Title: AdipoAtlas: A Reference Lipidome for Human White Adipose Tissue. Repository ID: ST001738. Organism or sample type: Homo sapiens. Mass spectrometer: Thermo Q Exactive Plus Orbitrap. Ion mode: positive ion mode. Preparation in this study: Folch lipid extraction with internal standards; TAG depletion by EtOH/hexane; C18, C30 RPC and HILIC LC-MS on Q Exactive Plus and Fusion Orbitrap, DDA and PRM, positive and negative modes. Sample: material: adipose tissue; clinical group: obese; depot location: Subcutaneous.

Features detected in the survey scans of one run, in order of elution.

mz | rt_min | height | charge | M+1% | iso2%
608.385 | 1.01 | 5.7e6 | 1 | 29 | -
358.207 | 1.01 | 5.5e6 | 1 | 15 | -
129.052 | 1.01 | 5.1e6 | - | - | -
428.249 | 1.01 | 4.9e6 | 1 | 18 | -
402.233 | 1.01 | 4.7e6 | 1 | 19 | -
270.155 | 1.01 | 3.7e6 | - | - | -
168.123 | 1.01 | 3.2e6 | - | - | -
104.107 | 1.01 | 2.8e6 | - | - | -
346.707 | 1.01 | 2.6e6 | 2 | 36 | -
490.286 | 1.01 | 2.5e6 | 1 | 24 | -
326.709 | 1.01 | 2.4e6 | - | - | -
212.149 | 1.01 | 2.1e6 | - | - | -
423.275 | 1.01 | 2.1e6 | - | - | -
379.751 | 1.01 | 1.8e6 | - | - | -
390.733 | 1.01 | 1.6e6 | - | - | -
340.197 | 1.01 | 1.5e6 | - | - | -
150.105 | 1.01 | 1.5e6 | - | - | -
445.288 | 1.01 | 1.3e6 | - | - | -
177.112 | 1.01 | 1.2e6 | - | - | -
215.089 | 1.01 | 1.1e6 | - | - | -
412.746 | 1.01 | 1.1e6 | - | - | -
102.128 | 1.01 | 1.0e6 | - | - | -
358.201 | 1.01 | 1.0e6 | - | - | -
337.700 | 1.01 | 8.1e5 | - | - | -
557.681 | 1.01 | 7.4e5 | - | - | -
279.144 | 1.01 | 7.1e5 | - | - | -
325.196 | 1.01 | 5.6e5 | - | - | -
398.202 | 1.01 | 5.6e5 | - | - | -
253.128 | 1.01 | 3.9e6 | - | - | -
327.201 | 1.01 | 2.9e6 | 1 | 15 | -
272.186 | 1.01 | 2.4e6 | - | - | -
257.100 | 1.01 | 1.4e6 | - | - | -
289.126 | 1.01 | 1.3e6 | - | - | -
460.276 | 1.01 | 1.1e6 | - | - | -
194.118 | 1.01 | 1.0e6 | - | - | -
166.086 | 1.01 | 8.5e5 | - | - | -
737.436 | 1.01 | 8.1e5 | - | - | -
488.270 | 1.01 | 7.4e5 | - | - | -
386.202 | 1.01 | 7.1e5 | - | - | -
467.302 | 1.01 | 7.0e5 | - | - | -
122.097 | 1.01 | 6.4e5 | - | - | -
171.169 | 1.01 | 5.9e5 | - | - | -
171.063 | 1.01 | 5.5e5 | - | - | -
416.249 | 1.02 | 1.4e6 | - | - | -
162.113 | 1.02 | 1.4e6 | - | - | -
401.764 | 1.02 | 1.4e6 | - | - | -
201.073 | 1.02 | 1.1e6 | - | - | -
340.260 | 1.02 | 9.7e5 | - | - | -
342.212 | 1.02 | 9.6e5 | - | - | -
342.176 | 1.02 | 9.1e5 | - | - | -
485.359 | 1.02 | 9.0e5 | - | - | -
381.173 | 1.02 | 7.7e5 | - | - | -
333.152 | 1.02 | 7.2e5 | - | - | -
460.254 | 1.02 | 5.9e5 | - | - | -
232.087 | 1.02 | 5.6e5 | - | - | -
652.412 | 1.03 | 2.4e6 | - | - | -
248.222 | 1.03 | 2.3e6 | - | - | -
245.100 | 1.03 | 1.6e6 | - | - | -
135.003 | 1.03 | 1.1e6 | - | - | -
243.685 | 1.03 | 1.0e6 | - | - | -
116.144 | 1.03 | 1.0e6 | - | - | -
323.170 | 1.03 | 9.9e5 | - | - | -
212.118 | 1.03 | 9.9e5 | - | - | -
170.190 | 1.03 | 8.5e5 | - | - | -
187.058 | 1.03 | 8.4e5 | - | - | -
529.400 | 1.03 | 8.3e5 | - | - | -
391.235 | 1.03 | 7.0e5 | - | - | -
300.700 | 1.03 | 5.7e5 | - | - | -
149.129 | 1.04 | 3.2e6 | - | - | -
372.223 | 1.04 | 2.0e6 | - | - | -
258.012 | 1.04 | 9.9e5 | - | - | -
254.123 | 1.04 | 6.7e5 | - | - | -
185.129 | 1.04 | 5.7e5 | - | - | -
209.102 | 1.05 | 2.2e6 | - | - | -
265.204 | 1.05 | 2.2e6 | 2 | 39 | -
228.121 | 1.05 | 8.5e5 | - | - | -
380.169 | 1.06 | 3.3e6 | - | - | -
328.197 | 1.06 | 2.6e6 | 1 | 17 | -
325.191 | 1.06 | 2.3e6 | - | - | -
191.091 | 1.06 | 1.2e6 | - | - | -
247.181 | 1.06 | 9.7e5 | - | - | -
129.102 | 1.06 | 9.7e5 | - | - | -
504.302 | 1.06 | 7.1e5 | - | - | -
223.118 | 1.07 | 5.2e6 | 1 | 11 | -
179.965 | 1.07 | 4.1e6 | - | - | -
133.086 | 1.07 | 2.5e6 | - | - | -
183.102 | 1.07 | 1.3e6 | - | - | -
152.100 | 1.07 | 1.2e6 | - | - | -
298.150 | 1.07 | 1.0e6 | - | - | -
130.086 | 1.07 | 7.9e5 | - | - | -
181.072 | 1.07 | 5.8e5 | - | - | -
181.963 | 1.08 | 1.6e6 | - | - | -
214.948 | 1.08 | 1.5e6 | - | - | -
267.144 | 1.08 | 1.4e6 | - | - | -
357.215 | 1.08 | 7.8e5 | - | - | -
116.071 | 1.08 | 7.6e5 | - | - | -
260.165 | 1.08 | 3.9e6 | 1 | 18 | -
284.170 | 1.08 | 3.2e6 | 1 | 15 | -
348.211 | 1.08 | 2.2e6 | - | - | -
240.144 | 1.08 | 2.0e6 | - | - | -
